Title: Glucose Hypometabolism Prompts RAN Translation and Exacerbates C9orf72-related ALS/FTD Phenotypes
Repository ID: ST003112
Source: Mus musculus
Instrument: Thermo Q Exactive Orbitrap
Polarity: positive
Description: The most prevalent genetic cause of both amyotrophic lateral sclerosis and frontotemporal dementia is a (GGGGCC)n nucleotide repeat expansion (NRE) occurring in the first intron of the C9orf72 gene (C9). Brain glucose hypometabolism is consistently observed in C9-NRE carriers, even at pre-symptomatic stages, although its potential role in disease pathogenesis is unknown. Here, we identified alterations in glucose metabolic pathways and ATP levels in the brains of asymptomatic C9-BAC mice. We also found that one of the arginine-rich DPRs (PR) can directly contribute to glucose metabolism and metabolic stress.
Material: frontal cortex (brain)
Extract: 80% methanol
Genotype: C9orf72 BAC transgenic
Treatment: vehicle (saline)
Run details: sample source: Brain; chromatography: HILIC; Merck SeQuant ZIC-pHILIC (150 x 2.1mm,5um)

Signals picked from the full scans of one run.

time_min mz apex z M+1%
0.14 83.060 2.9e6 - -
0.14 81.045 1.4e6 - -
0.33 83.060 3.2e6 - -
0.37 81.045 1.5e6 - -
0.40 171.149 1.1e6 - -
0.46 114.091 1.8e6 - -
0.58 130.159 1.5e6 - -
0.69 83.060 3.1e6 - -
0.76 114.066 1.6e6 - -
0.87 83.060 3.1e6 - -
0.92 83.060 3.1e6 - -
0.99 83.060 3.2e6 - -
1.08 81.045 1.6e6 - -
1.10 171.149 9.5e5 - -
1.15 83.060 2.8e6 - -
1.17 114.091 1.4e6 - -
1.20 130.159 1.4e6 - -
1.20 158.154 9.5e5 - -
1.29 171.149 9.5e5 - -
1.40 83.060 3.2e6 - -
1.52 83.060 3.1e6 - -
1.56 114.091 1.5e6 - -
1.58 114.066 1.6e6 - -
1.63 83.060 3.1e6 - -
1.65 81.045 1.7e6 - -
1.79 83.060 3.0e6 - -
1.92 376.258 7.7e5 1 24
1.92 819.508 5.9e5 2 85
1.92 841.521 4.7e5 2 83
1.95 393.285 4.5e6 1 23
1.95 687.430 1.7e6 2 75
1.95 523.000 1.6e6 3 76
1.95 537.675 1.5e6 3 77
1.95 731.456 1.4e6 2 77
1.95 753.469 1.3e6 2 76
1.95 567.026 1.0e6 3 78
1.95 775.482 9.9e5 2 82
1.95 581.701 8.2e5 3 94
1.95 596.376 6.1e5 3 90
1.97 665.417 2.0e6 2 68
1.97 508.324 1.8e6 3 73
1.97 493.649 1.7e6 3 71
1.97 709.443 1.7e6 2 77
1.97 478.973 1.6e6 3 76
1.97 552.350 1.2e6 3 78
1.97 797.495 8.1e5 2 82
1.97 611.051 4.8e5 3 89
1.99 643.404 2.0e6 2 65
1.99 621.391 1.9e6 2 57
1.99 81.045 1.8e6 - -
1.99 599.378 1.4e6 2 58
1.99 464.298 1.3e6 3 66
1.99 449.623 6.9e5 1 7
2.01 83.060 6.0e6 - -
2.03 291.215 1.1e6 1 17
2.03 577.365 1.1e6 2 61
2.03 236.200 5.2e5 - -
2.05 308.242 1.9e6 1 16
2.05 555.352 8.4e5 2 57
2.05 219.174 6.7e5 1 16
2.05 533.339 6.0e5 2 51
2.08 384.294 2.1e6 1 19
2.08 306.263 1.9e6 1 17
2.10 288.289 1.0e7 1 18
2.12 309.226 3.8e6 1 16
2.12 326.253 3.7e6 1 18
2.12 212.143 1.2e6 1 17
2.12 266.159 4.7e5 1 10
2.16 331.208 1.0e6 1 18
2.16 239.088 8.7e5 1 10
2.18 83.060 5.7e6 - -
2.18 268.211 3.2e6 1 13
2.21 251.185 3.1e7 1 13
2.21 273.166 5.5e6 1 13
2.23 325.221 1.8e6 1 16
2.25 342.248 1.2e6 1 18
2.27 347.203 8.6e5 1 17
2.27 476.305 4.9e5 1 29
2.29 171.149 9.4e5 - -
2.34 83.060 5.2e6 - -
2.34 432.279 7.7e5 1 21
2.36 193.143 1.7e6 1 9
2.36 388.253 1.3e6 1 16
2.36 210.169 6.9e5 1 10
2.36 215.125 4.8e5 1 13
2.43 344.227 2.0e6 1 15
2.43 267.179 5.8e5 1 13
2.49 300.201 1.7e6 1 13
2.58 239.148 2.1e6 1 11
2.58 256.175 2.0e6 1 10
2.63 192.159 8.1e5 1 9
2.69 114.091 1.7e6 - -
2.72 212.149 2.2e6 1 8
2.72 217.104 1.2e6 1 8
2.74 195.122 8.2e6 1 9
2.74 124.075 1.6e6 1 8
2.76 83.060 3.9e6 - -
2.81 138.091 3.6e6 1 9
2.81 239.078 5.0e5 - -
2.81 125.107 5.0e5 1 9
2.83 198.052 5.2e5 1 6
2.85 228.138 7.4e5 1 16
2.92 264.231 1.3e6 1 19
2.92 244.263 9.4e5 1 15
2.94 151.096 4.2e6 1 7
2.94 168.123 1.9e6 1 6
2.94 173.078 7.9e5 1 6
2.99 247.166 2.6e6 1 12
3.01 83.060 3.8e6 - -
3.05 250.216 5.9e5 1 17
3.05 155.117 5.5e5 1 9
3.38 81.045 1.5e6 - -
3.46 130.159 1.5e6 - -
3.46 171.149 8.9e5 - -
3.46 97.076 4.8e5 - -
3.48 123.055 7.1e7 1 7
3.48 164.081 9.2e5 1 10
3.48 124.052 5.2e5 1 6
3.48 219.174 5.1e5 1 14
3.52 123.050 5.2e5 - -
3.54 296.098 9.6e5 - -
3.58 144.982 5.3e5 - -
3.63 153.065 1.8e6 1 9
3.74 96.044 1.3e6 1 5
3.80 81.045 1.6e6 - -
3.83 126.127 5.0e5 1 10
3.94 222.185 1.2e6 1 15
3.96 250.093 1.2e6 1 10
4.05 81.045 1.7e6 - -
4.14 208.169 1.6e6 - -
4.21 83.060 3.2e6 - -
4.28 81.045 1.5e6 - -
4.35 83.060 3.5e6 - -
4.39 130.159 5.3e6 - -
4.39 246.169 9.5e5 1 12
4.39 150.055 6.8e5 - -
4.46 123.055 2.7e6 - -
4.46 247.166 1.5e6 1 13
4.50 168.065 4.2e6 1 8
4.50 150.055 1.2e6 1 9
4.55 81.045 1.6e6 - -
4.62 130.159 1.3e7 1 0
4.62 131.162 1.1e6 1 4
4.68 130.086 5.2e5 - -
4.70 238.179 5.9e5 1 17
4.77 257.099 4.6e6 1 11
4.77 83.060 4.3e6 - -
4.77 173.080 6.6e5 1 9
4.79 252.143 3.2e6 1 11
4.79 235.117 2.6e6 1 11
4.79 217.106 1.9e6 1 11
4.86 105.042 6.2e5 - -
4.95 81.045 1.6e6 - -
4.99 232.154 6.4e6 1 12
5.05 81.045 1.3e6 - -
5.07 150.112 2.3e6 1 6
5.07 294.099 5.1e5 1 13
5.07 312.110 5.0e5 - -
5.13 543.185 7.9e5 1 27
5.13 102.127 5.8e5 1 6
5.21 268.103 4.4e8 1 11
5.21 83.060 5.3e6 - -
5.21 479.190 2.8e6 1 19
5.21 290.085 8.3e5 - -
5.23 309.130 7.4e5 1 15
5.23 105.042 7.0e5 - -
5.25 268.091 2.6e6 - -
5.27 224.164 5.8e5 1 12
5.27 234.076 5.5e5 - -
5.29 180.138 4.9e6 1 13
5.29 268.115 2.1e6 - -
5.33 236.164 2.8e6 1 17
5.33 172.133 1.4e6 1 11
5.39 229.154 9.7e5 1 11
5.39 113.071 8.0e5 - -
5.41 177.088 7.8e5 1 11
5.43 136.061 5.6e7 1 0
5.43 137.065 3.1e6 1 2
5.43 137.059 1.0e6 - -
5.45 123.055 2.0e6 - -
5.49 146.117 6.3e6 - -
5.49 249.120 5.1e5 1 7
5.55 132.102 6.5e5 - -
5.55 95.060 6.0e5 - -
5.57 81.045 1.5e6 - -
5.61 270.169 5.7e5 1 14
5.64 114.066 1.0e8 1 5
5.64 227.124 3.0e7 1 9
5.64 172.119 1.8e6 - -
5.64 115.063 1.2e6 1 5
5.64 95.060 6.4e5 - -
5.64 228.122 6.4e5 1 6
5.66 136.048 1.8e6 1 5
5.68 114.062 5.4e5 - -
5.70 146.117 3.4e7 1 8
5.70 81.045 1.5e6 - -
5.70 130.086 1.1e6 1 6
5.74 114.091 1.2e6 - -
5.79 218.138 1.2e7 1 10
5.79 83.060 3.5e6 - -
5.79 150.091 4.7e5 - -
5.85 102.127 1.6e6 1 7
5.87 158.117 3.6e6 1 8
5.87 132.102 6.3e5 - -
5.89 241.154 4.8e6 1 12
5.89 143.081 1.8e6 1 7
5.91 83.060 4.2e6 - -
5.91 138.055 8.6e5 1 8
5.93 234.076 1.9e6 1 8
5.93 171.112 1.1e6 - -
5.93 104.070 8.2e5 - -
6.02 137.045 1.5e7 - -
6.02 159.027 4.1e6 - -
6.02 229.154 1.8e6 1 12
6.04 215.138 6.8e5 1 11
6.06 116.107 7.4e5 - -
6.08 166.122 7.7e5 - -
6.08 310.146 7.4e5 1 9
6.08 139.050 6.1e5 1 7
6.08 250.104 4.9e5 1 10
6.10 114.091 1.3e6 - -
6.14 178.072 1.8e6 1 9
6.16 137.045 9.3e7 1 6
6.16 273.083 2.0e6 1 10
6.16 195.098 1.8e6 1 8
6.16 138.043 1.4e6 1 5
6.16 210.148 4.9e5 1 14
6.18 159.027 2.0e7 1 6
6.18 295.065 9.9e6 1 11
6.18 175.001 5.5e6 1 5
6.18 200.054 4.9e6 1 8
6.18 271.074 2.4e6 1 13
6.18 116.107 8.6e5 - -
6.18 181.009 6.6e5 - -
6.21 137.050 6.8e5 1 8
6.21 311.039 5.6e5 1 11
6.23 137.040 6.1e5 - -
6.25 95.060 5.6e5 - -
6.33 83.060 3.7e6 - -
6.33 122.096 4.7e5 1 8
6.35 182.081 1.1e6 - -
6.35 171.149 8.5e5 - -
6.35 102.066 5.9e5 1 3
6.42 144.102 2.8e6 - -
6.46 81.045 1.3e6 - -
6.48 144.102 4.0e6 1 7
6.48 178.122 2.8e6 - -
6.48 130.159 1.6e6 - -
6.53 197.136 6.3e5 1 4
6.55 262.164 4.0e6 1 13
6.59 136.075 1.0e6 - -
6.61 166.086 3.4e7 1 10
6.61 120.080 7.2e6 1 9
6.61 268.103 1.9e6 - -
6.61 207.112 8.9e5 1 12
6.63 76.076 1.5e6 1 3
6.65 196.133 5.5e6 - -
6.65 83.060 4.4e6 - -
6.65 118.122 3.9e6 - -
6.65 81.045 1.3e6 - -
6.65 105.042 6.9e5 - -
6.67 152.107 8.8e5 - -
6.70 205.120 8.8e5 - -
6.76 204.122 3.1e8 1 10
6.76 136.075 2.9e6 1 10
6.78 205.120 9.7e5 - -
6.80 86.096 2.3e6 1 6
6.80 204.115 1.7e6 1 11
6.80 173.128 1.4e6 1 10
6.82 132.102 3.9e7 1 6
6.82 152.107 1.7e6 - -
6.86 181.028 1.5e6 - -
6.88 130.159 1.4e6 - -
6.94 235.164 7.8e5 1 16
6.96 118.086 1.2e8 1 0
6.96 176.139 1.2e7 1 6
6.96 119.089 6.4e6 1 2
6.98 291.069 1.3e7 1 11
7.00 138.042 9.3e5 - -
7.00 151.086 6.4e5 - -
7.02 137.045 6.6e7 1 6
7.02 269.087 4.4e7 1 10
7.02 537.167 4.2e6 1 24
7.04 220.117 1.4e7 1 9
7.04 242.099 6.0e6 1 10
7.04 559.149 5.1e6 1 22
7.04 307.043 4.1e6 1 10
7.04 332.095 3.0e6 - -
7.04 178.072 1.3e6 1 8
7.04 158.154 9.0e5 - -
7.06 130.159 1.5e6 - -
7.06 575.123 5.6e5 - -
7.06 510.179 5.2e5 1 30
7.08 83.060 4.0e6 - -
7.08 327.140 3.8e6 1 13
7.08 245.149 5.9e5 1 15
7.10 248.148 3.4e6 1 13
7.10 151.086 1.4e6 1 10
7.10 86.096 1.4e6 1 7
7.10 212.127 9.9e5 1 13
7.15 133.105 1.6e6 1 3
7.15 105.042 5.2e5 - -
7.17 151.086 1.4e6 - -
7.19 155.053 1.3e6 1 3
7.27 162.076 9.0e6 1 7
7.27 95.060 4.9e5 - -
7.27 130.050 4.9e5 1 6
7.29 83.060 3.4e6 - -
7.29 81.045 1.2e6 - -
7.31 138.055 9.1e6 1 8
7.34 171.076 7.7e5 - -
7.36 141.065 8.3e5 - -
7.40 245.160 2.2e6 1 11
7.44 150.058 1.5e6 - -
7.49 141.065 4.9e6 1 7
7.51 152.054 5.9e5 - -
7.53 244.092 8.8e6 1 10
7.53 112.050 4.1e6 1 5
7.53 138.091 9.4e5 1 8
7.55 487.177 2.6e6 1 19
7.55 302.145 5.2e5 1 13
7.57 205.097 4.0e6 1 12
7.57 188.070 1.7e6 1 13
7.57 266.074 1.5e6 1 10
7.61 150.058 2.4e7 1 0
7.61 133.031 2.4e6 1 5
7.61 151.061 1.3e6 1 7
7.61 104.053 5.3e5 1 6
7.64 286.104 9.6e5 1 10
7.74 130.159 1.5e6 - -
7.79 198.123 1.1e6 1 9
7.81 83.060 2.9e6 - -
7.81 203.139 2.0e6 1 9
7.81 105.042 8.6e5 - -
7.83 282.119 2.7e6 1 12
7.83 74.096 7.3e5 1 5
7.85 176.128 6.7e5 1 9
7.87 104.070 1.3e6 1 4
7.87 144.982 7.5e5 1 5
7.89 130.086 3.7e6 1 6
7.89 148.096 8.8e5 1 6
8.02 182.117 2.0e6 1 11
8.04 194.117 1.7e6 - -
8.04 151.075 9.3e5 - -
8.06 104.107 3.5e6 - -
8.06 187.107 2.2e6 1 9
8.06 94.065 5.0e5 1 7
8.08 123.055 1.3e6 - -
8.10 72.081 9.1e5 1 5
8.10 159.112 6.5e5 1 8
8.12 118.086 2.1e7 1 0
8.12 166.086 1.3e6 1 9
8.12 119.089 1.2e6 1 2
8.12 116.066 5.5e5 - -
8.14 198.088 5.5e6 1 7
8.14 241.154 3.3e6 1 12
8.14 212.094 2.6e6 - -
8.14 130.159 1.5e6 - -
8.14 160.096 1.2e6 1 8
8.14 157.097 8.4e5 1 9
8.14 70.065 7.5e5 1 5
8.16 116.070 9.2e7 1 0
8.16 117.074 5.4e6 1 2
8.16 284.098 5.3e6 1 11
8.16 105.110 4.8e6 - -
8.16 170.092 2.4e6 - -
8.16 181.028 1.9e6 - -
8.16 322.054 1.7e6 1 10
8.16 203.138 6.3e5 - -
8.18 306.080 4.5e6 1 10
8.18 152.056 3.0e6 1 5
8.18 104.102 4.9e5 - -
8.20 168.101 4.6e6 1 9
8.20 231.170 1.7e6 1 10
8.24 222.054 9.8e5 1 11
8.26 105.110 9.7e6 - -
8.26 104.103 1.1e6 - -
8.28 165.050 9.3e5 - -
8.28 148.114 8.4e5 - -
8.30 219.097 8.3e5 1 9
8.30 241.079 5.6e5 1 9
8.30 229.154 5.4e5 1 12
8.30 206.077 4.8e5 - -
8.32 104.110 1.6e6 - -
8.36 104.107 2.0e8 - -
8.48 146.081 4.8e5 - -
8.52 160.133 2.0e7 1 0
8.52 83.060 3.4e6 - -
8.52 130.159 1.3e6 - -
8.52 163.109 8.0e5 - -
8.54 162.112 2.2e8 1 8
8.54 146.117 2.0e7 1 7
8.54 161.136 1.7e6 1 3
8.54 211.068 5.3e5 1 10
8.56 168.101 6.0e6 1 10
8.60 104.107 3.4e8 1 0
8.62 207.206 3.1e6 1 9
8.62 265.211 2.1e6 1 15
8.62 105.105 1.3e6 1 6
8.62 243.183 5.3e5 - -
